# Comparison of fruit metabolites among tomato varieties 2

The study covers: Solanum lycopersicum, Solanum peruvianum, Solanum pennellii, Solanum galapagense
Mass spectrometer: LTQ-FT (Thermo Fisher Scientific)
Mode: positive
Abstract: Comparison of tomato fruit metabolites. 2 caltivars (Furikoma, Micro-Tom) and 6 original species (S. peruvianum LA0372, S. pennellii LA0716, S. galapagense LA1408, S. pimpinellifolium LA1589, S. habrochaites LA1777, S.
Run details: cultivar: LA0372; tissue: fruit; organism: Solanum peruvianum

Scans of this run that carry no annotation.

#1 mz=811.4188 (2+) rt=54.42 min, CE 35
idx,m/z,Intensität %
1,736.810,100
2,680.403,56
3,737.560,25
4,788.514,20
5,722.920,14
6,1165.606,14
7,666.327,12
8,793.961,10
9,1066.417,7
10,1164.594,7
11,728.050,7
12,1222.494,6
13,1166.595,6
14,994.402,4
15,793.214,4
16,1065.454,4
17,1221.398,3
18,681.362,3
19,995.491,3
20,789.414,2
21,1223.446,2

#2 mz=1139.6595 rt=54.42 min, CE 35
idx,m/z,Intensität %
1,1081.509,100
2,1121.561,38
3,1010.545,3
4,1111.585,3
5,1053.538,3
6,1082.573,2

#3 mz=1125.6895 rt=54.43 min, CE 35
idx,m/z,Intensität %
1,1067.593,100
2,1066.586,74
3,1107.625,30
4,1106.616,15
5,996.670,7
6,995.485,6
7,1097.613,4
8,1039.611,4
9,1068.560,3
10,1038.727,3
11,1096.587,2

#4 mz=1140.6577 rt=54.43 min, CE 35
idx,m/z,Intensität %
1,1082.594,100
2,1122.628,42
3,1081.689,25
4,1121.732,8
5,1011.695,4
6,1054.661,4
7,1112.619,3
8,1083.608,2

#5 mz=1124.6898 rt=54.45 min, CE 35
idx,m/z,Intensität %
1,1066.595,100
2,1106.789,23
3,1065.756,16
4,995.584,7
5,1106.103,6
6,1096.600,5
7,1038.659,4
8,1067.654,4
9,864.457,2

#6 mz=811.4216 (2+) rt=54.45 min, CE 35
idx,m/z,Intensität %
1,736.942,100
2,680.254,36
3,1165.556,16
4,680.997,13
5,788.303,12
6,723.110,10
7,666.224,10
8,793.608,9
9,1164.473,7
10,788.952,6
11,737.884,6
12,728.049,5
13,1066.431,5
14,1222.589,5
15,1166.573,5
16,802.129,4
17,667.053,3
18,1065.404,3
19,1221.837,3
20,995.552,2
21,994.463,2
22,308.325,2

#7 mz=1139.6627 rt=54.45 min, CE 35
idx,m/z,Intensität %
1,1081.548,100
2,1121.581,41
3,1082.536,5
4,1010.565,4
5,1111.541,4
6,1053.531,3

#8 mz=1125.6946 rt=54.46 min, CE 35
idx,m/z,Intensität %
1,1067.628,100
2,1066.777,39
3,1107.599,28
4,996.592,7
5,1097.624,5
6,1106.492,5
7,1068.614,3
8,1039.718,3
9,1065.789,3
10,995.638,3
11,865.392,2

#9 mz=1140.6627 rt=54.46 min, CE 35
idx,m/z,Intensität %
1,1082.556,100
2,1122.526,39
3,1081.528,37
4,1121.596,13
5,1011.479,4
6,1112.640,3
7,1054.492,3
8,1083.625,3

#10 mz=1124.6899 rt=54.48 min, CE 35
idx,m/z,Intensität %
1,1066.597,100
2,1065.643,48
3,1106.622,25
4,1105.633,10
5,995.619,7
6,994.560,5
7,1038.642,4
8,1096.559,4
9,1067.562,4

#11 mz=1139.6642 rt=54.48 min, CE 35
idx,m/z,Intensität %
1,1081.567,100
2,1121.580,38
3,1010.651,4
4,1082.550,3
5,1053.519,3
6,1111.524,2

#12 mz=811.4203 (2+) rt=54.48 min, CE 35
idx,m/z,Intensität %
1,736.929,100
2,680.518,37
3,788.477,20
4,666.422,15
5,1165.519,13
6,679.914,12
7,723.062,12
8,794.055,8
9,1164.565,6
10,1066.464,6
11,1222.524,6
12,737.871,5
13,793.269,4
14,1166.512,4
15,995.400,4
16,727.987,3
17,801.845,3
18,1221.462,3
19,681.450,3
20,994.389,2

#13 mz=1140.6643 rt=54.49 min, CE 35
idx,m/z,Intensität %
1,1082.641,100
2,1122.608,41
3,1081.799,29
4,1121.880,10
5,1011.667,4
6,1054.604,4
7,1112.616,3

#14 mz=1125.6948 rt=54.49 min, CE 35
idx,m/z,Intensität %
1,1067.590,100
2,1107.684,26
3,1066.680,21
4,996.565,5
5,1107.060,5
6,1097.617,4
7,1039.580,3
8,1068.573,3
9,995.568,2

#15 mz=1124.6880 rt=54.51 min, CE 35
idx,m/z,Intensität %
1,1066.644,100
2,1065.795,28
3,1106.621,23
4,1105.796,8
5,995.552,7
6,1067.610,4
7,1096.592,4
8,1038.650,4
9,994.510,2

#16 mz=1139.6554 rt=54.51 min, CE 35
idx,m/z,Intensität %
1,1081.562,100
2,1121.597,37
3,1010.667,4
4,1082.663,4
5,1111.657,3
6,1053.469,2
7,1122.637,2

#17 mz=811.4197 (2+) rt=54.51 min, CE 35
idx,m/z,Intensität %
1,736.923,100
2,680.220,35
3,1165.495,18
4,681.046,15
5,788.420,15
6,666.187,14
7,722.817,9
8,1222.549,7
9,1164.506,7
10,1166.568,6
11,728.022,6
12,793.691,6
13,737.913,5
14,1066.472,5
15,789.114,5
16,666.944,4
17,723.418,4
18,1221.448,3
19,801.909,3
20,794.434,2
21,995.465,2
22,1065.336,2

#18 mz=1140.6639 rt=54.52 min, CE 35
idx,m/z,Intensität %
1,1082.565,100
2,1081.512,42
3,1122.613,38
4,1121.617,17
5,1054.561,3
6,1011.606,3
7,1112.613,2
8,1010.508,2
9,1083.588,2

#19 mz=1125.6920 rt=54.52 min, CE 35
idx,m/z,Intensität %
1,1067.652,100
2,1107.567,31
3,1066.865,19
4,996.801,5
5,1066.074,5
6,996.145,4
7,1039.684,4
8,1097.592,4
9,1068.607,3

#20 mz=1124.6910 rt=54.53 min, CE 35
idx,m/z,Intensität %
1,1066.657,100
2,1106.608,33
3,1066.051,28
4,995.642,7
5,1096.617,5
6,1038.509,5
7,1067.695,4
8,864.542,3
9,1062.773,2

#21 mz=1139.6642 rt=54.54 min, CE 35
idx,m/z,Intensität %
1,1081.520,100
2,1121.550,38
3,1082.605,4
4,1010.505,4
5,1111.617,3
6,1053.577,3

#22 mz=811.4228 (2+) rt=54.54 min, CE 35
idx,m/z,Intensität %
1,736.780,100
2,680.385,68
3,737.475,32
4,788.564,26
5,1165.476,19
6,723.145,16
7,666.260,13
8,1222.530,10
9,793.934,10
10,1164.454,10
11,1166.498,8
12,1066.434,8
13,1065.402,5
14,666.944,5
15,681.453,5
16,722.497,4
17,802.138,4
18,793.311,4
19,1221.517,4
20,727.866,4
21,995.386,3
22,728.568,3

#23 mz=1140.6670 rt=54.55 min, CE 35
idx,m/z,Intensität %
1,1082.586,100
2,1122.599,40
3,1081.566,35
4,1121.792,17
5,1011.504,6
6,1054.593,4
7,1112.577,3
8,1083.586,2

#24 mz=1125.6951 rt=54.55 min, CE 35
idx,m/z,Intensität %
1,1066.603,100
2,1067.601,99
3,1107.588,26
4,1106.595,23
5,995.641,8
6,996.722,7
7,1097.643,4
8,1039.725,3
9,1038.723,3
10,1096.661,3
11,865.586,2

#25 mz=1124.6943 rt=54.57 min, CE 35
idx,m/z,Intensität %
1,1066.584,100
2,1106.572,31
3,1065.670,14
4,995.567,8
5,1067.506,5
6,1096.718,4
7,1038.523,4
8,864.536,2
9,1062.576,2

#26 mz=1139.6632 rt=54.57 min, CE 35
idx,m/z,Intensität %
1,1081.533,100
2,1121.529,39
3,1010.499,5
4,1082.567,3
5,1111.589,3
6,1053.576,2

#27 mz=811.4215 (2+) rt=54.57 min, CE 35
idx,m/z,Intensität %
1,736.761,100
2,680.374,70
3,737.490,37
4,788.465,29
5,723.057,18
6,666.341,18
7,1165.443,17
8,794.047,13
9,1164.452,9
10,728.116,9
11,1222.490,8
12,1066.424,8
13,1166.519,6
14,1223.562,5
15,793.271,5
16,1065.422,4
17,681.434,4
18,1221.496,4
19,995.450,3
20,994.481,3
21,722.368,3
22,1067.345,3

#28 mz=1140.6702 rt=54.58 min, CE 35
idx,m/z,Intensität %
1,1082.563,100
2,1122.628,38
3,1081.569,37
4,1121.750,18
5,1112.642,3
6,1011.476,3
7,1054.573,3
8,1010.505,3
9,1083.489,2

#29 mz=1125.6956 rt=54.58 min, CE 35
idx,m/z,Intensität %
1,1067.611,100
2,1066.588,60
3,1107.608,28
4,1106.600,12
5,996.647,6
6,995.665,4
7,1039.669,4
8,1097.730,3
9,1038.668,2
10,1068.536,2

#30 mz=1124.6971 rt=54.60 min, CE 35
idx,m/z,Intensität %
1,1066.609,100
2,1106.539,30
3,1065.781,17
4,995.673,7
5,1067.624,5
6,1096.569,4
7,1038.662,3
8,864.460,2

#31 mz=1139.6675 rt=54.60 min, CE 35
idx,m/z,Intensität %
1,1081.559,100
2,1121.615,39
3,1010.518,5
4,1111.647,3
5,1082.600,3
6,1053.544,3

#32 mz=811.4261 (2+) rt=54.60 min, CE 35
idx,m/z,Intensität %
1,736.773,100
2,680.250,43
3,737.478,27
4,1165.490,18
5,788.313,15
6,722.760,13
7,681.003,13
8,793.630,11
9,666.239,11
10,1222.577,10
11,728.191,9
12,1164.490,8
13,788.947,7
14,1066.597,6
15,667.084,6
16,1166.483,5
17,802.098,4
18,1065.376,4
19,995.513,4
20,1221.495,3
21,723.481,3
22,994.551,3

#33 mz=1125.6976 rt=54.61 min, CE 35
idx,m/z,Intensität %
1,1067.623,100
2,1066.675,36
3,1107.582,27
4,1106.576,7
5,996.614,7
6,1065.934,5
7,995.594,4
8,1097.604,4
9,1039.588,3
10,1068.515,3

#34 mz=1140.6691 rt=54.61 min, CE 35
idx,m/z,Intensität %
1,1082.599,100
2,1122.595,40
3,1081.647,26
4,1121.697,9
5,1054.557,4
6,1011.578,4
7,1112.492,3
8,1083.525,2

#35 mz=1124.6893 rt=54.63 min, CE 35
idx,m/z,Intensität %
1,1066.589,100
2,1106.531,27
3,1065.777,16
4,995.525,8
5,1038.519,4
6,1096.580,4
7,1067.523,3
8,864.466,2

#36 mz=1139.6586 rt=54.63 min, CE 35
idx,m/z,Intensität %
1,1081.510,100
2,1121.563,41
3,1010.472,4
4,1082.593,3
5,1111.609,3
6,1053.531,3

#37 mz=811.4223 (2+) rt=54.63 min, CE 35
idx,m/z,Intensität %
1,736.931,100
2,680.316,43
3,788.518,20
4,1165.586,14
5,723.067,12
6,681.054,11
7,793.654,10
8,666.612,10
9,1164.629,7
10,1222.509,7
11,1066.444,6
12,1166.552,5
13,737.922,5
14,665.987,4
15,728.435,3
16,1065.294,3
17,995.587,3
18,801.890,3
19,1221.545,3
20,1067.510,3
21,994.622,2

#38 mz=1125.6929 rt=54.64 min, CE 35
idx,m/z,Intensität %
1,1067.593,100
2,1066.570,84
3,1107.564,26
4,1106.567,17
5,995.576,7
6,996.565,7
7,1097.592,3
8,1039.620,3
9,1068.570,3
10,1096.589,3
11,1038.678,2
12,899.477,2
13,864.500,2

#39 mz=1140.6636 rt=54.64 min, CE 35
idx,m/z,Intensität %
1,1081.602,100
2,1082.571,75
3,1121.595,39
4,1122.583,34
5,1010.536,4
6,1011.579,3
7,1111.546,3
8,1053.589,3
9,1054.578,3
10,1112.628,2

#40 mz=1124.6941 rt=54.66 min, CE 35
idx,m/z,Intensität %
1,1066.641,100
2,1106.604,25
3,1065.890,21
4,995.567,7
5,1038.521,4
6,1096.676,4
7,1067.721,3
8,1105.896,3

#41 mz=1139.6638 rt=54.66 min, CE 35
idx,m/z,Intensität %
1,1081.522,100
2,1121.597,41
3,1010.514,5
4,1082.667,3
5,1111.641,3
6,1053.553,3

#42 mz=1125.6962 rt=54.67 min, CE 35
idx,m/z,Intensität %
1,1067.588,100
2,1066.544,78
3,1107.580,27
4,1106.544,18
5,996.566,7
6,995.626,6
7,1039.610,4
8,1097.610,3
9,1096.653,3
10,1068.572,3
11,1038.614,3

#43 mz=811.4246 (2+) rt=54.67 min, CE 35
idx,m/z,Intensität %
1,736.750,100
2,680.339,65
3,737.467,28
4,788.675,19
5,1165.529,16
6,666.220,15
7,722.838,13
8,793.747,12
9,1164.563,10
10,1066.448,7
11,1222.509,7
12,1221.657,5
13,1065.449,5
14,1166.496,5
15,788.026,5
16,723.496,4
17,728.526,4
18,519.363,4
19,666.899,4
20,801.785,4
21,995.427,3
22,994.463,3

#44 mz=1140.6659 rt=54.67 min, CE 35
idx,m/z,Intensität %
1,1082.572,100
2,1122.559,43
3,1081.571,33
4,1121.570,11
5,1011.529,4
6,1054.687,3
7,1083.471,3
8,1112.623,2

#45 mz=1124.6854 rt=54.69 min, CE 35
idx,m/z,Intensität %
1,1066.571,100
2,1106.720,19
3,1065.511,11
4,1106.119,8
5,995.602,6
6,1038.583,4
7,1096.723,4
8,1067.659,3

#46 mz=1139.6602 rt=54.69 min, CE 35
idx,m/z,Intensität %
1,1081.482,100
2,1121.599,39
3,1010.570,4
4,1082.541,4
5,1053.517,3
6,1111.664,3

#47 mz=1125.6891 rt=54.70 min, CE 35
idx,m/z,Intensität %
1,1067.669,100
2,1066.877,56
3,1107.618,34
4,1066.135,15
5,1106.621,12
6,996.636,7
7,995.586,4
8,1097.582,4
9,1039.636,4
10,865.582,2

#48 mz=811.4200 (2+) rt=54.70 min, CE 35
idx,m/z,Intensität %
1,736.925,100
2,680.391,45
3,788.538,19
4,1165.489,13
5,723.024,11
6,666.172,10
7,1164.473,7
8,1066.440,7
9,1222.584,6
10,737.918,5
11,1166.416,5
12,802.129,4
13,793.944,4
14,519.332,4
15,671.652,3
16,793.298,3
17,1221.663,3
18,995.428,3
19,681.515,3
20,666.985,2
21,308.163,2
22,722.383,2

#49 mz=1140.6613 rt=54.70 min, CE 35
idx,m/z,Intensität %
1,1082.573,100
2,1081.575,82
3,1122.603,42
4,1121.599,28
5,1011.491,4
6,1112.650,4
7,1010.433,4
8,1054.572,3
9,1053.573,2

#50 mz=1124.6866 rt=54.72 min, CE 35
idx,m/z,Intensität %
1,1066.657,100
2,1106.479,31
3,1065.827,20
4,995.547,6
5,1096.667,4
6,1038.601,4
7,1067.595,4
8,864.469,2
9,994.762,2
10,899.346,2

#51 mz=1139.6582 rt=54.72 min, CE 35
idx,m/z,Intensität %
1,1081.506,100
2,1121.555,38
3,1010.436,4
4,1082.611,4
5,1053.543,3
6,1111.512,3

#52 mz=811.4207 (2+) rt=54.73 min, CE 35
idx,m/z,Intensität %
1,736.773,100
2,680.568,39
3,737.573,33
4,788.562,25
5,679.962,20
6,1165.546,18
7,723.001,16
8,666.534,14
9,1222.583,9
10,1066.502,9
11,794.150,7
12,728.081,7
13,1164.540,6
14,519.420,5
15,1166.610,5
16,793.402,5
17,1065.513,5
18,681.421,4
19,802.170,4
20,665.745,3
21,995.470,3
22,456.284,3

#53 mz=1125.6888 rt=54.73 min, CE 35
idx,m/z,Intensität %
1,1066.651,100
2,1067.626,67
3,1106.562,26
4,1107.594,18
5,1065.979,15
6,995.583,7
7,996.589,4
8,1096.587,4
9,1038.648,4
10,1039.653,3
11,1097.753,3
12,864.550,2

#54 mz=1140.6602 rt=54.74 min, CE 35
idx,m/z,Intensität %
1,1082.575,100
2,1081.612,92
3,1122.584,43
4,1121.609,35
5,1011.643,4
6,1010.518,4
7,1053.578,3
8,1112.674,2
9,1054.503,2
10,1111.643,2
11,1083.481,2

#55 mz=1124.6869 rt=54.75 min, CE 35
idx,m/z,Intensität %
1,1066.524,100
2,1106.620,23
3,995.593,5
4,1096.664,4
5,1067.549,3
6,1038.672,3

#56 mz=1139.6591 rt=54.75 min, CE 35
idx,m/z,Intensität %
1,1081.557,100
2,1121.562,40
3,1082.575,4
4,1010.465,3
5,1111.452,3
6,1053.491,3

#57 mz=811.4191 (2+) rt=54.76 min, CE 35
idx,m/z,Intensität %
1,736.805,100
2,680.200,47
3,737.550,35
4,1165.518,19
5,680.991,17
6,788.280,17
7,722.776,14
8,793.687,13
9,666.161,11
10,1164.542,10
11,1222.520,9
12,1066.434,9
13,789.118,9
14,1166.470,7
15,666.980,7
16,1065.403,5
17,802.083,5
18,995.479,5
19,519.393,4
20,794.509,4
21,728.095,4
22,533.349,4

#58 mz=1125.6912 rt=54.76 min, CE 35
idx,m/z,Intensität %
1,1067.626,100
2,1066.655,64
3,1107.629,28
4,1106.639,15
5,1065.998,10
6,996.694,6
7,995.608,5
8,1039.589,4
9,1097.630,4
10,1038.477,3
11,1068.482,3
12,1096.626,2

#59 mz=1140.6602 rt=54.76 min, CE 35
idx,m/z,Intensität %
1,1082.572,100
2,1081.592,76
3,1122.568,45
4,1121.547,26
5,1112.554,4
6,1011.608,4
7,1054.561,3
8,1083.614,3
9,1010.563,3
10,1111.408,2
11,1053.530,2
12,915.434,2

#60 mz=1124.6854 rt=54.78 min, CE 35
idx,m/z,Intensität %
1,1066.653,100
2,1065.749,31
3,1106.663,23
4,995.625,5
5,1105.828,5
6,1067.707,4
7,1038.687,4
8,1096.562,4
9,864.443,3
10,994.785,3

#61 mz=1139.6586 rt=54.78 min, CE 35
idx,m/z,Intensität %
1,1081.529,100
2,1121.565,41
3,1010.524,4
4,1053.547,3
5,1111.583,3
6,1082.514,3

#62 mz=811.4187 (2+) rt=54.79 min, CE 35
idx,m/z,Intensität %
1,736.779,100
2,680.188,44
3,737.487,32
4,1165.523,21
5,666.345,21
6,680.932,19
7,788.369,18
8,722.834,17
9,1066.518,8
10,1164.459,8
11,789.152,8
12,519.398,7
13,1222.475,6
14,723.587,6
15,1166.572,6
16,794.083,6
17,533.328,5
18,728.454,4
19,1065.380,4
20,793.454,4
21,802.196,4
22,671.505,3

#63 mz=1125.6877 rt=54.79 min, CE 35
idx,m/z,Intensität %
1,1067.612,100
2,1066.700,95
3,1107.597,26
4,1106.589,26
5,1066.073,24
6,995.559,9
7,996.575,6
8,1096.619,4
9,1038.763,3
10,1097.675,3
11,1039.774,3
12,864.437,2
13,1062.682,2
14,899.605,2
15,865.436,2
